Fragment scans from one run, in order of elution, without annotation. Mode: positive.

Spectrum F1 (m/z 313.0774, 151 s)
92.0496/2275
93.0528/1168
108.0445/4649
109.0479/2160
155.0692/586
156.0116/4789
156.0771/10000
157.0152/4080
157.0810/4796
158.0069/3386
158.0819/540
218.0233/711
219.0264/897
220.0184/628
245.1035/1182
246.1066/2233
313.0777/7065

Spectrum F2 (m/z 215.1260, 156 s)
67.0545/167
83.0493/233
84.9599/287
121.0285/202
123.0438/191
139.0731/308
149.9406/831
153.0908/227
157.0260/1326
176.9387/203
181.1228/161
188.1063/200
215.1259/10000

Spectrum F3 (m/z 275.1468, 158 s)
60.9147/148
71.0812/174
123.1171/262
168.9909/212
202.1070/192
212.1652/260
223.8872/204
232.9285/222
241.1435/244
275.1468/10000

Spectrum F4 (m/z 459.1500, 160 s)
115.0753/1075
140.0680/904
413.9246/837
459.1519/10000

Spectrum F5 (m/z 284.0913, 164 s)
53.9467/526
80.9481/2903
89.0596/784
95.1127/625
155.8497/704
156.0117/5659
216.8833/719
228.1013/1037
237.0876/654
284.0922/10000

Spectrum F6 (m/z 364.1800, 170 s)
57.0704/426
90.9765/1195
127.0754/503
149.0234/432
254.0821/1547
255.0861/880
272.0915/4880
273.0952/1078
290.1019/10000
291.1050/2297
332.1490/478
364.1762/5063

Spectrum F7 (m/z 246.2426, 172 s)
87.0441/1348
101.0600/900
124.0871/10000
172.0970/685
181.1775/569
227.1837/1727
246.2424/3972

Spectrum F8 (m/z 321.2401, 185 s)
51.0103/450
55.0548/549
63.0021/495
71.8912/533
80.9479/550
82.9450/773
85.8981/537
87.0444/771
115.0759/956
132.9330/510
150.0934/623
206.9588/558
261.1095/674
299.0601/1405
321.2395/10000

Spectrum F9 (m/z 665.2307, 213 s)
336.1209/4287
337.1240/703
352.0936/10000
353.0973/1957

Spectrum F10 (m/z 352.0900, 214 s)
80.9481/548
83.0493/387
90.9768/557
101.0600/740
230.1409/874
268.0968/690
286.1075/153
305.0822/493
314.0856/167
316.0867/189
319.0958/730
328.1015/516
333.1119/3350
334.1051/593
342.1175/1698
352.0918/10000

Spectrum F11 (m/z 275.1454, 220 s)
80.9481/745
87.0443/766
216.1024/10000
229.9277/435
275.1459/9233

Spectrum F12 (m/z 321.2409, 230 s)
67.9570/556
87.0442/632
90.9769/932
91.9253/690
129.0897/575
150.0417/619
175.1432/630
299.0614/2795
321.2406/10000

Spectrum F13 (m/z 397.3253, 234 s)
87.0443/492
379.3138/10000
380.3163/3132
397.3242/2803

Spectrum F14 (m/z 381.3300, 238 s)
55.0378/251
87.0443/569
90.9766/401
129.0478/2223
132.9389/289
145.0428/1804
381.3303/10000

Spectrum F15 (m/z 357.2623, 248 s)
80.9482/226
90.9767/2334
93.0697/215
140.0679/279
157.0432/238
161.1082/211
162.9990/257
213.2461/289
220.9352/1125
233.2320/222
357.2620/10000

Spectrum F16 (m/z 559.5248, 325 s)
59.0495/380
63.0870/345
69.0703/651
70.0971/493
80.9478/687
81.0698/542
82.9451/1022
83.0857/455
85.0651/380
90.9768/1005
95.0856/502
97.1019/414
118.0871/420
133.0858/424
162.9977/526
218.9204/579
226.9521/658
230.2546/427
349.3564/450
382.2363/420
396.8380/453
559.5185/10000

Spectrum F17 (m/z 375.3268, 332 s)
51.9377/320
80.9481/850
82.9456/384
90.9767/1360
95.0853/491
148.9823/525
156.9128/332
170.9634/343
171.0504/334
375.3254/10000

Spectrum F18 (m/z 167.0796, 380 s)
87.0442/1198
124.0871/10000
125.0711/1030
125.0824/968
125.0906/906
167.0798/2201

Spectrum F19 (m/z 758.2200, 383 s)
73.0472/2284
91.0575/6489
149.0451/1783
167.0556/5723
168.0555/465
221.0850/848
225.0435/2450
239.0954/3398
240.0969/456
281.0511/1067
285.0095/1078
299.0614/10000
300.0624/2236
344.9777/1097
355.0713/980
359.0287/2495
360.0315/831
415.0363/578
429.0907/763

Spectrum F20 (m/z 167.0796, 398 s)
87.0443/3818
124.0872/10000
125.0711/1005
125.0824/1232
125.0907/885
167.0798/2666

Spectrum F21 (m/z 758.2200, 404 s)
73.0472/1807
91.0575/5659
149.0454/1578
167.0557/4807
221.0853/792
225.0430/2422
239.0955/3374
281.0499/1283
299.0614/10000
300.0628/2208
344.9771/928
355.0698/1404
359.0293/2559
415.0367/994
429.0877/937

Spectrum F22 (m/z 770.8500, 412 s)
68.0524/500
69.0449/501
90.9767/3723
158.9641/4407
226.9519/10000
312.6907/670
362.9279/1026
541.8199/652

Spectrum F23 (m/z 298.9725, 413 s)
89.0600/858
90.9767/2034
135.0032/1241
162.9980/10000
184.8892/1278

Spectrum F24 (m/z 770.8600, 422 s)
90.9769/4639
158.9642/5942
217.2142/541
226.9520/10000
362.9272/1964
398.4495/503
430.9125/466

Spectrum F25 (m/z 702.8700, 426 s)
59.0495/710
90.9767/4939
158.9642/5103
226.9519/10000
362.9262/1069

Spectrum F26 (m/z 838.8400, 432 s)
90.9767/3381
158.9646/4792
226.9521/10000
362.9283/1400
430.9152/837

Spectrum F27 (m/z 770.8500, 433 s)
90.9767/5151
158.9644/6250
226.9520/10000
362.9278/1448
430.9142/424

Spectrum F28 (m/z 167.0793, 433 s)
87.0442/4873
124.0872/10000
125.0711/1144
125.0823/1263
125.0907/988
167.0798/2649

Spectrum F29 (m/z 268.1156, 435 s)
73.0288/422
87.0443/5215
90.9768/7798
98.9843/692
101.0599/5874
132.9874/828
158.9645/1974
172.0971/7441
173.1013/687
186.1128/10000
187.1164/1135
194.0789/439
208.0952/599
268.1164/2416

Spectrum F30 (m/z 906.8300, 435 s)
53.9971/404
82.0070/532
90.9767/4321
96.8530/549
158.9644/5127
197.1155/454
226.9522/10000
362.9273/751
430.2126/551
820.1249/691

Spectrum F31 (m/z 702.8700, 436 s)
90.9768/5601
158.9644/6118
226.9520/10000
362.9281/1570

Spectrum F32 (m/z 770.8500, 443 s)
90.9768/4053
158.9642/5396
226.9520/10000
362.9269/1498

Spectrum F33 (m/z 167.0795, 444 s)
87.0443/5503
124.0871/10000
125.0712/1105
125.0824/1351
125.0907/906
167.0797/3232

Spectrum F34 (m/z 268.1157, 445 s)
73.0288/414
87.0442/5273
90.9768/8857
98.9844/712
101.0599/5703
132.9876/988
158.9644/2451
172.0971/6865
173.1003/799
186.1128/10000
187.1164/1121
208.0949/659
268.1159/2289

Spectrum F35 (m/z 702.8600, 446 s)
87.0441/582
90.9768/5615
158.9644/6851
226.9519/10000
294.9387/648
362.9277/1514

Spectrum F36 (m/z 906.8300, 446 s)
90.9767/3838
158.9646/4692
226.9521/10000
362.9275/1842
393.1577/540
430.9160/958

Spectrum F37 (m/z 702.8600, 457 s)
90.9768/5146
158.9644/5776
226.9519/10000
362.9273/1205

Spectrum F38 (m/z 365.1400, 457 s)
73.0288/468
89.0598/502
90.9768/10000
91.9802/1543
92.9812/515
151.0966/514
158.9644/3748
159.9679/1423
160.9684/1027
226.9532/455
365.1375/3516

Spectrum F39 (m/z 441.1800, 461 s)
87.0443/10000
90.9768/7832
158.9642/3057
202.1078/5732
226.9521/468
359.1811/2512
360.1852/936
372.1674/450
381.1643/416
441.1786/4094

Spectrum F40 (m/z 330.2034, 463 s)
83.0606/846
124.0871/6885
125.0712/436
125.0907/415
148.0871/1185
165.1138/6069
166.0978/1908
166.1168/508
207.1244/10000
208.1278/1133

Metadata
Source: Homo sapiens
Acquired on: Q Exactive
Run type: standard
Method: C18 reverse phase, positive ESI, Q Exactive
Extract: ethanol-water (9:1)
